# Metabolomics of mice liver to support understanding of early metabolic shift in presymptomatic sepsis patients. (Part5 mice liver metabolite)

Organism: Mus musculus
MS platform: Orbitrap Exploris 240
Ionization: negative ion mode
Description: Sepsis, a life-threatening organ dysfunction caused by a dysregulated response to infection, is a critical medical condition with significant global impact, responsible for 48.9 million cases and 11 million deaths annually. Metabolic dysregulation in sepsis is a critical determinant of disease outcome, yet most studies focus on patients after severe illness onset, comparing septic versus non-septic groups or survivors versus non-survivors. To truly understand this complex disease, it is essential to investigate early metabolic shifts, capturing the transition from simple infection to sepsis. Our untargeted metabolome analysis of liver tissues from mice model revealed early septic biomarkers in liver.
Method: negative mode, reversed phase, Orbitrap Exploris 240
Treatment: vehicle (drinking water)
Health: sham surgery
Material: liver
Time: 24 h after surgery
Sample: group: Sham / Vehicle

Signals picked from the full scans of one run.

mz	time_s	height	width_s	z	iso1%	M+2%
114.949	744	5.0e4	17	-	-	-
188.888	744	4.7e4	169	-	-	-
456.132	744	4.5e4	6	-	-	-
350.858	744	4.5e4	14	-	-	-
489.825	744	4.3e4	5	-	-	-
155.897	744	3.4e4	5	-	-	-
344.864	744	3.3e4	15	-	-	-
156.895	745	3.7e4	45	-	-	-
102.933	746	7.7e4	5	-	-	-
454.134	746	4.4e4	17	-	-	-
320.834	746	3.8e4	22	-	-	-
157.863	746	3.7e4	18	-	-	-
321.872	746	3.7e4	10	-	-	-
244.884	746	3.6e4	51	-	-	-
117.000	747	4.0e4	10	-	-	-
261.881	747	3.6e4	8	-	-	-
339.807	747	7.0e4	9	-	-	-
149.004	747	3.9e4	8	-	-	-
266.896	747	3.6e4	23	-	-	-
335.881	748	3.3e4	26	-	-	-
330.827	749	3.3e4	5	-	-	-
414.851	749	4.4e4	23	-	-	-
178.904	749	4.0e4	35	-	-	-
556.720	749	3.8e4	7	-	-	-
437.814	749	3.3e4	7	-	-	-
793.691	750	4.4e4	35	-	-	-
778.711	751	4.6e4	27	-	-	-
102.934	751	6.7e4	7	-	-	-
597.790	751	3.8e4	3	-	-	-
199.851	751	3.8e4	13	-	-	-
187.097	751	3.8e4	7	-	-	-
102.941	751	3.6e4	6	-	-	-
452.923	751	3.4e4	14	-	-	-
611.717	752	4.5e4	31	-	-	-
173.876	752	3.8e4	16	-	-	-
147.939	752	3.6e4	14	-	-	-
211.911	752	3.4e4	8	-	-	-
482.811	752	3.3e4	4	-	-	-
223.902	753	1.4e5	28	-	-	-
319.890	753	4.2e4	6	-	-	-
130.984	753	3.8e4	24	-	-	-
358.841	753	4.6e4	49	-	-	-
176.949	753	3.8e4	54	-	-	-
407.879	753	3.4e4	19	-	-	-
104.929	754	4.1e4	70	-	-	-
679.706	754	3.4e4	20	-	-	-
102.934	755	6.9e4	5	-	-	-
274.960	755	5.0e4	126	-	-	-
738.768	755	4.8e4	24	-	-	-
149.004	755	3.5e4	13	-	-	-
348.839	755	3.3e4	7	-	-	-
146.884	755	4.3e4	18	-	-	-
193.839	755	3.6e4	13	-	-	-
324.908	755	3.3e4	19	-	-	-
518.831	756	4.7e4	15	-	-	-
187.889	756	4.7e4	257	-	-	-
288.936	757	4.7e4	39	-	-	-
372.901	757	4.0e4	12	-	-	-
154.974	758	4.0e4	20	-	-	-
257.920	758	4.0e4	26	-	-	-
178.961	759	3.8e4	10	-	-	-
321.872	759	3.4e4	6	-	-	-
747.692	760	5.4e4	64	-	-	-
182.902	760	3.8e4	73	-	-	-
171.947	760	3.4e4	5	-	-	-
102.933	761	8.5e4	6	-	-	-
224.909	761	4.0e4	20	-	-	-
142.929	761	3.3e4	8	-	-	-
598.855	761	3.3e4	29	-	-	-
219.951	761	1.6e5	26	-	-	-
159.887	761	3.7e4	26	-	-	-
561.866	761	3.6e4	6	-	-	-
231.871	762	4.2e4	51	-	-	-
350.858	763	4.3e4	7	-	-	-
451.808	763	4.2e4	49	-	-	-
507.876	763	4.0e4	16	-	-	-
418.846	763	3.7e4	20	-	-	-
191.932	764	4.2e4	18	-	-	-
463.890	764	4.0e4	46	-	-	-
597.790	764	3.6e4	5	-	-	-
228.897	765	3.4e4	29	-	-	-
238.858	765	3.3e4	10	-	-	-
426.829	765	3.3e4	17	-	-	-
102.934	765	9.0e4	5	-	-	-
210.867	765	5.1e4	16	-	-	-
308.864	765	4.9e4	23	-	-	-
468.816	765	4.2e4	14	-	-	-
657.716	765	4.1e4	14	-	-	-
519.778	765	4.0e4	45	-	-	-
203.074	765	3.8e4	7	-	-	-
141.936	765	3.8e4	8	-	-	-
667.704	765	3.7e4	10	-	-	-
206.966	765	3.7e4	10	-	-	-
414.851	765	3.6e4	12	-	-	-
137.896	765	3.4e4	5	-	-	-
619.766	766	4.3e4	18	-	-	-
690.751	766	3.6e4	13	-	-	-
349.903	767	4.5e4	62	-	-	-
541.823	767	3.5e4	5	-	-	-
342.825	767	4.5e4	19	-	-	-
367.877	767	4.1e4	18	-	-	-
155.897	767	4.0e4	44	-	-	-
483.792	767	3.4e4	19	-	-	-
517.779	767	3.3e4	41	-	-	-
250.884	768	4.4e4	149	-	-	-
89.941	768	4.3e4	90	-	-	-
522.776	768	3.3e4	10	-	-	-
582.881	769	3.8e4	6	-	-	-
654.806	770	4.7e4	76	-	-	-
199.887	770	3.9e4	72	-	-	-
515.823	771	1.4e5	3	-	-	-
102.934	771	8.7e4	9	-	-	-
660.709	771	6.1e4	5	-	-	-
410.812	771	5.7e4	30	-	-	-
384.874	771	4.5e4	80	-	-	-
390.872	771	4.1e4	18	-	-	-
464.803	771	3.8e4	9	-	-	-
290.890	771	3.5e4	13	-	-	-
98.939	772	1.8e5	3	-	-	-
130.937	772	1.7e5	3	-	-	-
200.859	772	1.3e5	4	-	-	-
212.911	772	1.1e5	3	-	-	-
183.856	772	1.1e5	3	-	-	-
241.914	772	1.0e5	3	-	-	-
127.942	772	7.0e4	25	-	-	-
171.947	772	4.2e4	5	-	-	-
271.874	772	3.7e4	28	-	-	-
624.707	772	4.7e4	26	-	-	-
489.826	772	4.5e4	47	-	-	-
561.865	772	3.6e4	14	-	-	-
493.819	772	3.6e4	11	-	-	-
219.951	773	1.4e5	21	-	-	-
350.858	773	4.6e4	7	-	-	-
654.721	773	4.5e4	7	-	-	-
474.781	773	4.3e4	17	-	-	-
657.717	773	4.0e4	15	-	-	-
224.909	773	3.9e4	12	-	-	-
130.984	773	3.6e4	7	-	-	-
304.915	774	4.9e4	7	-	-	-
557.871	774	4.6e4	51	-	-	-
266.896	774	4.3e4	20	-	-	-
157.863	774	4.1e4	19	-	-	-
525.772	774	3.5e4	5	-	-	-
407.879	774	3.4e4	26	-	-	-
325.907	774	3.7e4	25	-	-	-
248.922	775	3.9e4	7	-	-	-
181.907	775	3.5e4	31	-	-	-
173.876	775	3.5e4	7	-	-	-
357.922	776	5.0e4	111	-	-	-
162.934	776	4.7e4	25	-	-	-
124.891	776	4.5e4	90	-	-	-
251.915	776	4.4e4	58	-	-	-
306.859	776	3.4e4	6	-	-	-
230.905	776	3.3e4	25	-	-	-
176.949	776	4.9e4	34	-	-	-
672.781	777	3.9e4	11	-	-	-
417.849	778	3.7e4	21	-	-	-
149.004	778	4.1e4	26	-	-	-
591.762	778	3.9e4	11	-	-	-
526.810	778	3.8e4	24	-	-	-
462.878	779	6.5e4	14	-	-	-
624.755	779	3.9e4	8	-	-	-
766.053	780	8.3e4	5	-	-	-
598.855	780	3.5e4	18	-	-	-
464.164	780	2.2e5	7	1	27	49
223.902	780	1.2e5	5	-	-	-
477.141	780	8.9e4	7	-	-	-
147.935	780	3.7e4	32	-	-	-
490.112	780	3.5e4	3	-	-	-
479.138	780	3.3e4	5	-	-	-
541.824	780	3.3e4	10	-	-	-
474.193	781	1.2e5	9	1	31	-
536.166	781	6.5e4	6	-	-	-
487.170	781	6.1e4	8	-	-	-
526.137	781	5.5e4	4	-	-	-
365.884	781	4.7e4	67	-	-	-
756.024	781	4.3e4	4	-	-	-
429.267	781	3.9e4	5	-	-	-
372.901	781	3.7e4	37	-	-	-
304.915	781	3.6e4	6	-	-	-
458.129	781	3.4e4	3	-	-	-
452.923	782	3.8e4	41	-	-	-
210.867	782	4.9e4	85	-	-	-
233.890	782	4.2e4	138	-	-	-
147.939	782	3.7e4	44	-	-	-
594.839	782	3.6e4	15	-	-	-
544.819	782	3.5e4	36	-	-	-
318.799	782	3.3e4	18	-	-	-
418.846	784	4.0e4	7	-	-	-
182.902	784	3.8e4	19	-	-	-
212.921	785	5.0e4	3	-	-	-
206.855	785	4.9e4	46	-	-	-
342.854	785	4.4e4	28	-	-	-
101.981	785	3.8e4	30	-	-	-
338.874	786	1.9e5	3	-	-	-
527.807	786	1.9e5	3	-	-	-
500.785	786	1.3e5	4	-	-	-
498.785	786	1.3e5	3	-	-	-
597.790	786	1.2e5	2	-	-	-
350.858	786	7.3e4	7	-	-	-
561.865	786	4.9e4	18	-	-	-
678.796	786	4.4e4	5	-	-	-
482.811	786	4.1e4	30	-	-	-
349.867	787	6.4e4	6	-	-	-
288.936	787	4.4e4	34	-	-	-
218.868	787	3.8e4	5	-	-	-
550.799	787	3.6e4	48	-	-	-
483.792	787	3.3e4	5	-	-	-
319.890	788	3.6e4	20	-	-	-
426.829	788	3.4e4	18	-	-	-
193.840	788	4.0e4	21	-	-	-
238.858	788	3.5e4	22	-	-	-
102.934	789	8.4e4	12	-	-	-
654.720	789	4.4e4	7	-	-	-
166.994	789	4.2e4	28	-	-	-
320.834	789	4.2e4	22	-	-	-
131.944	789	4.1e4	10	-	-	-
778.710	789	3.9e4	19	-	-	-
327.906	789	3.9e4	18	-	-	-
236.920	789	3.5e4	14	-	-	-
168.836	789	3.5e4	7	-	-	-
349.904	789	4.6e4	38	-	-	-
136.906	790	3.8e4	149	-	-	-
223.902	791	1.4e5	16	-	-	-
141.936	791	4.2e4	16	-	-	-
178.961	791	3.8e4	7	-	-	-
468.816	791	3.5e4	22	-	-	-
793.691	791	4.8e4	21	-	-	-
251.938	791	4.8e4	89	-	-	-
156.895	791	4.1e4	21	-	-	-
340.203	791	3.8e4	22	-	-	-
624.754	791	3.3e4	7	-	-	-
191.932	792	5.3e4	5	-	-	-
466.834	792	4.3e4	5	-	-	-
342.854	792	3.7e4	6	-	-	-
517.779	792	3.5e4	7	-	-	-
102.934	793	6.7e4	6	-	-	-
418.846	793	3.9e4	7	-	-	-
130.984	793	3.4e4	19	-	-	-
437.814	793	3.8e4	23	-	-	-
553.876	794	4.3e4	54	-	-	-
172.894	794	3.5e4	6	-	-	-
535.807	794	3.5e4	26	-	-	-
488.778	795	3.3e4	5	-	-	-
157.863	795	3.5e4	18	-	-	-
278.890	796	5.0e4	106	-	-	-
462.878	797	6.4e4	7	-	-	-
339.807	797	5.3e4	87	-	-	-
754.740	797	4.5e4	31	-	-	-
556.720	797	4.0e4	55	-	-	-
518.832	797	4.5e4	28	-	-	-
102.933	798	7.6e4	6	-	-	-
466.795	799	3.9e4	7	-	-	-
250.884	799	3.6e4	34	-	-	-
219.951	799	1.5e5	15	-	-	-
223.902	799	1.4e5	5	-	-	-
244.884	799	4.2e4	20	-	-	-
228.897	799	3.8e4	9	-	-	-
176.949	799	3.8e4	17	-	-	-
348.839	799	3.8e4	38	-	-	-
474.781	799	3.7e4	31	-	-	-
86.947	799	3.4e4	7	-	-	-
266.896	800	3.6e4	18	-	-	-
114.949	801	4.1e4	4	-	-	-
624.755	801	3.8e4	7	-	-	-
519.778	801	4.2e4	46	-	-	-
178.961	801	3.9e4	7	-	-	-
187.873	801	3.4e4	3	-	-	-
426.829	801	3.3e4	5	-	-	-
181.908	802	3.6e4	10	-	-	-
324.846	802	3.5e4	5	-	-	-
223.902	803	1.3e5	3	-	-	-
104.929	803	4.0e4	108	-	-	-
244.884	805	3.5e4	7	-	-	-
221.843	805	3.5e4	5	-	-	-
507.876	805	3.3e4	32	-	-	-
611.717	806	3.9e4	40	-	-	-
147.935	806	3.9e4	3	-	-	-
657.717	806	3.3e4	19	-	-	-
672.780	807	4.5e4	59	-	-	-
302.874	807	4.6e4	181	-	-	-
117.000	807	4.1e4	9	-	-	-
483.792	807	3.6e4	6	-	-	-
541.823	807	3.3e4	7	-	-	-
189.940	807	3.3e4	6	-	-	-
462.878	808	5.9e4	7	-	-	-
325.907	808	4.2e4	20	-	-	-
766.696	808	3.5e4	9	-	-	-
204.897	808	3.3e4	7	-	-	-
407.879	809	3.8e4	11	-	-	-
172.894	809	3.5e4	7	-	-	-
417.849	809	4.7e4	6	-	-	-
598.854	809	4.0e4	29	-	-	-
493.819	809	3.3e4	22	-	-	-
228.897	810	3.7e4	10	-	-	-
748.724	810	3.4e4	16	-	-	-
223.901	811	1.4e5	10	-	-	-
200.859	811	8.2e4	3	-	-	-
312.837	811	4.3e4	6	-	-	-
271.874	811	3.8e4	30	-	-	-
350.858	811	3.4e4	16	-	-	-
165.894	811	3.3e4	8	-	-	-
102.934	811	8.0e4	8	-	-	-
202.929	811	3.6e4	15	-	-	-
201.867	811	3.5e4	6	-	-	-
178.961	811	3.5e4	6	-	-	-
644.850	811	3.4e4	7	-	-	-
248.922	812	4.2e4	15	-	-	-
463.890	813	4.4e4	48	-	-	-
579.814	813	3.6e4	7	-	-	-
134.988	813	3.6e4	7	-	-	-
464.164	813	3.5e4	21	-	-	-
173.876	813	3.4e4	8	-	-	-
308.864	813	4.3e4	36	-	-	-
624.707	813	3.3e4	8	-	-	-
146.884	814	4.0e4	19	-	-	-
256.868	814	4.0e4	52	-	-	-
178.904	814	3.8e4	33	-	-	-
744.784	814	3.6e4	13	-	-	-
204.974	814	3.4e4	34	-	-	-
274.960	815	4.0e4	27	-	-	-
372.901	815	4.4e4	29	-	-	-
464.803	815	4.2e4	21	-	-	-
466.795	815	3.3e4	9	-	-	-
189.940	816	3.4e4	6	-	-	-
462.878	817	8.6e4	3	-	-	-
238.858	817	3.4e4	26	-	-	-
669.749	817	3.3e4	35	-	-	-
474.781	817	4.2e4	7	-	-	-
481.793	817	3.8e4	4	-	-	-
498.850	817	3.8e4	3	-	-	-
182.902	817	3.3e4	26	-	-	-
219.951	818	1.4e5	22	-	-	-
223.901	818	1.2e5	7	-	-	-
384.874	818	3.8e4	22	-	-	-
667.704	818	3.6e4	7	-	-	-
518.831	818	3.6e4	12	-	-	-
404.955	818	3.4e4	3	-	-	-
482.811	818	3.3e4	29	-	-	-
224.909	818	4.6e4	66	-	-	-
489.826	818	4.4e4	53	-	-	-
184.890	818	3.9e4	49	-	-	-
320.834	819	3.5e4	8	-	-	-
365.884	820	4.1e4	39	-	-	-
290.890	820	3.8e4	18	-	-	-
251.915	820	3.8e4	48	-	-	-
235.827	820	4.0e4	3	-	-	-
342.825	820	3.8e4	44	-	-	-
306.925	820	3.6e4	7	-	-	-
114.949	820	3.3e4	7	-	-	-
86.947	820	3.3e4	4	-	-	-
266.896	820	3.3e4	11	-	-	-
223.902	821	1.3e5	9	-	-	-
178.961	821	3.9e4	13	-	-	-
162.934	821	3.8e4	12	-	-	-
217.872	821	3.3e4	28	-	-	-
342.854	822	4.6e4	71	-	-	-
181.907	822	4.1e4	9	-	-	-
790.695	822	3.6e4	7	-	-	-
325.907	822	3.6e4	19	-	-	-
344.864	822	3.4e4	22	-	-	-
318.798	824	4.1e4	48	-	-	-
766.695	824	3.3e4	9	-	-	-
172.894	824	4.7e4	48	-	-	-
498.850	824	3.4e4	4	-	-	-
132.923	825	1.1e5	4	-	-	-
328.890	825	3.7e4	17	-	-	-
219.951	826	1.2e5	7	-	-	-
657.717	826	3.9e4	37	-	-	-
474.781	826	4.3e4	9	-	-	-
199.887	826	4.1e4	12	-	-	-
747.692	827	4.8e4	76	-	-	-
738.767	827	4.4e4	68	-	-	-
250.884	827	3.9e4	28	-	-	-
89.941	828	4.7e4	39	-	-	-
102.934	828	8.4e4	10	-	-	-
251.938	828	4.4e4	25	-	-	-
418.846	828	4.0e4	10	-	-	-
142.929	828	4.0e4	11	-	-	-
535.807	828	3.6e4	8	-	-	-
619.767	829	4.9e4	68	-	-	-
525.772	829	3.9e4	9	-	-	-
159.887	830	4.2e4	71	-	-	-
515.823	830	2.1e5	3	-	-	-
500.785	830	1.3e5	3	-	-	-
527.808	830	1.3e5	3	-	-	-
201.866	830	4.5e4	6	-	-	-
288.936	830	4.5e4	32	-	-	-
610.810	830	4.1e4	106	-	-	-
597.790	830	4.1e4	9	-	-	-
312.837	830	4.0e4	6	-	-	-
290.890	830	3.6e4	7	-	-	-
305.870	831	4.2e4	79	-	-	-
407.879	831	3.6e4	5	-	-	-
367.877	831	3.3e4	4	-	-	-
754.740	832	4.5e4	28	-	-	-
414.851	832	3.8e4	34	-	-	-
176.949	832	4.5e4	65	-	-	-
147.935	832	4.0e4	49	-	-	-
154.974	833	3.7e4	26	-	-	-
